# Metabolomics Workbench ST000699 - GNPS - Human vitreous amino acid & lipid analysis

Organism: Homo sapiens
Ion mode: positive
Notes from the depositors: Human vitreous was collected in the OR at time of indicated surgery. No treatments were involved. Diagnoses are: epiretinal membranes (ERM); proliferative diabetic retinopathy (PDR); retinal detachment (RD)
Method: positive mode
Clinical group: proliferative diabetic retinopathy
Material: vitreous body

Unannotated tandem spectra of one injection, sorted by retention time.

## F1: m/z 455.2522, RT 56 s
#MZ,relative abundance
59.0624,0.307
119.0852,0.021
157.0709,0.006
163.1302,0.008
320.2132,0.008
337.2036,0.005
414.2707,0.008
438.2372,0.014
438.3100,0.007
455.2516,1.000

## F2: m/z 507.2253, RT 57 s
#MZ,relative abundance
119.0851,0.170
331.1327,0.140
362.9404,0.136
395.1001,0.620
417.1610,0.146
433.1572,0.128
444.9217,0.243
451.1672,1.000
490.1795,0.578
490.2462,0.510

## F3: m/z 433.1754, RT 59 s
#MZ,relative abundance
119.0859,0.498
120.0896,0.211
133.0648,0.124
134.0690,0.072
135.0805,0.194
136.0841,0.120
281.1378,0.113
282.1413,0.181
415.2140,0.044
416.2157,1.000

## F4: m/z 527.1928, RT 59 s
#MZ,relative abundance
59.0628,0.020
113.0695,0.022
342.8428,0.026
378.9912,0.017
421.1969,0.043
422.9780,0.025
453.1601,0.015
467.1664,0.047
471.1310,1.000
527.1942,0.870

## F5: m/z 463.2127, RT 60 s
#MZ,relative abundance
59.0652,0.211
422.1781,0.079
446.1198,0.088
463.2130,1.000

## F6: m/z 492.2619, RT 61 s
#MZ,relative abundance
59.0642,0.095
88.1135,0.692
307.1026,0.271
363.1740,1.000
387.9261,0.163
419.2188,0.084
475.1992,0.045
475.2339,0.315
475.2975,0.382
475.3173,0.087

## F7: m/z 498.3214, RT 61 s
#MZ,relative abundance
102.1294,0.591
283.1740,0.089
372.9694,0.234
425.1145,0.239
439.1789,0.166
463.1167,0.068
481.1650,0.168
481.1887,0.087
481.3734,0.220
498.3206,1.000

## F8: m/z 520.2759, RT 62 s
#MZ,relative abundance
88.1139,0.033
217.0987,0.077
297.1247,0.011
315.1348,0.010
353.1893,0.027
417.2172,0.016
447.1704,0.121
503.2322,1.000

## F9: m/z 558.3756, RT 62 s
#MZ,relative abundance
59.0660,0.025
88.1135,0.039
102.1282,0.400
338.9826,0.027
369.2637,0.047
496.1947,0.043
498.1899,0.117
523.2822,0.055
541.2845,0.034
558.3787,1.000

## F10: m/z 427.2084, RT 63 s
#MZ,relative abundance
59.0630,1.000
88.1131,0.124
119.0870,0.506
133.0660,0.191
262.9829,0.242
344.9862,0.369
385.1748,0.065
410.3370,0.134

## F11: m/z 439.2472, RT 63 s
#MZ,relative abundance
119.0854,1.000
133.0658,0.132
256.9596,0.087
257.0028,0.066
258.9557,0.154
261.1134,0.575
277.1123,0.114
305.1504,0.143
305.1689,0.095
439.2427,0.353

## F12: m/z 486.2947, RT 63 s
#MZ,relative abundance
88.1120,1.000
119.0819,0.350
173.1281,0.231
283.1690,0.120
335.1799,0.586
413.1665,0.145
469.2019,0.309
469.2636,0.655
469.2860,0.231
469.4037,0.154

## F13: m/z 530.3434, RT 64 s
#MZ,relative abundance
88.1127,0.747
327.2530,0.219
341.2643,0.447
355.2839,1.000
369.2488,0.222
369.2707,0.266
369.3054,0.277
373.2390,0.267
513.2863,0.314
513.3885,0.281

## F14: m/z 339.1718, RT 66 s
#MZ,relative abundance
98.9781,0.200
129.0681,0.182
158.9964,0.336
219.0152,0.490
227.0432,0.564
256.9600,0.239
256.9727,0.129
279.0280,0.154
283.1079,1.000
339.1730,0.516

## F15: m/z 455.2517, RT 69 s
#MZ,relative abundance
59.0630,0.805
119.0858,0.208
123.0839,0.008
133.0623,0.032
263.1265,0.029
263.1634,0.012
337.2035,0.010
395.2466,0.015
414.2681,0.011
455.2516,1.000

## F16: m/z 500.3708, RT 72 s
#MZ,relative abundance
60.0827,0.029
88.1135,0.026
102.1283,0.898
119.0888,0.022
346.9264,0.017
355.2865,0.017
399.2504,0.041
415.2108,0.021
483.2332,0.020
500.3691,1.000

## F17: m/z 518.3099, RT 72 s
#MZ,relative abundance
119.0855,0.402
135.0814,0.043
263.1241,0.089
356.2854,0.066
397.2008,0.081
415.2122,0.226
427.2077,0.042
469.2579,1.000
501.2662,0.046
518.3150,0.167

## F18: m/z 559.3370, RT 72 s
#MZ,relative abundance
59.0627,0.124
119.0926,0.010
161.0813,0.018
397.1772,0.028
415.2142,0.019
477.2331,0.021
499.2180,0.108
557.5465,0.033
559.3374,1.000

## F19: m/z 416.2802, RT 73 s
#MZ,relative abundance
57.0732,0.018
101.0963,0.027
143.0089,0.018
199.0726,0.180
299.1618,0.292
399.2497,1.000

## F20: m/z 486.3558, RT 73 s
#MZ,relative abundance
88.1133,0.812
199.0726,0.013
299.1611,0.023
399.2503,0.104
486.3539,1.000

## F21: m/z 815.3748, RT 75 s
#MZ,relative abundance
199.0725,0.045
299.1638,0.145
300.1685,0.034
398.9945,0.035
399.2491,1.000
400.2550,0.907
401.2785,0.034
417.2785,0.034
419.1830,0.555
815.3758,0.248

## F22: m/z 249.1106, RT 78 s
#MZ,relative abundance
69.0367,0.050
105.0717,0.152
133.0654,1.000
151.0777,0.067
161.0986,0.026
193.1290,0.043
219.1213,0.025
231.1036,0.075
234.1299,0.026
249.1097,0.289

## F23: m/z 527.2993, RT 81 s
#MZ,relative abundance
59.0606,0.036
113.0968,0.706
219.1712,0.274
327.2076,0.335
328.2219,0.335
362.9719,1.000
467.1224,0.200
469.1547,0.100

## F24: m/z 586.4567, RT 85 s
#MZ,relative abundance
59.0635,0.044
88.1119,0.099
119.0878,0.049
287.2604,0.058
415.2532,0.036
455.2442,0.081
524.1617,0.033
569.3162,0.059
569.4215,0.085
586.4551,1.000

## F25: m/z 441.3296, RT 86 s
#MZ,relative abundance
59.0690,0.146
89.0626,0.144
119.0813,0.111
133.0828,0.132
177.1077,0.152
199.1154,0.215
340.2066,1.000
348.7145,0.142
348.7315,0.521
432.8136,0.264

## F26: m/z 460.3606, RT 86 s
#MZ,relative abundance
133.0660,0.475
249.1098,0.478
271.1934,0.539
299.2215,0.911
327.2493,0.493
355.2883,0.500
419.1841,1.000
425.2357,0.237
443.2553,0.230
460.3582,0.534

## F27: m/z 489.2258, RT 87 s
#MZ,relative abundance
57.0718,0.105
59.0622,0.334
105.0698,0.125
327.2533,0.762
328.2600,0.760
341.1350,0.154
416.2103,0.284
431.1768,0.116
472.2799,0.233
489.2222,1.000

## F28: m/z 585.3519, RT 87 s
#MZ,relative abundance
59.0616,0.154
99.0418,0.061
171.1597,0.020
568.2202,0.147
585.3481,1.000

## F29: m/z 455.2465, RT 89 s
#MZ,relative abundance
59.0637,0.324
115.0520,0.031
117.0674,0.046
119.0870,0.499
149.0195,0.052
263.1264,0.046
438.3502,0.045
455.2442,1.000

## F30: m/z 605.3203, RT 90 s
#MZ,relative abundance
59.0636,0.084
425.1421,0.034
523.2597,0.038
605.3245,1.000
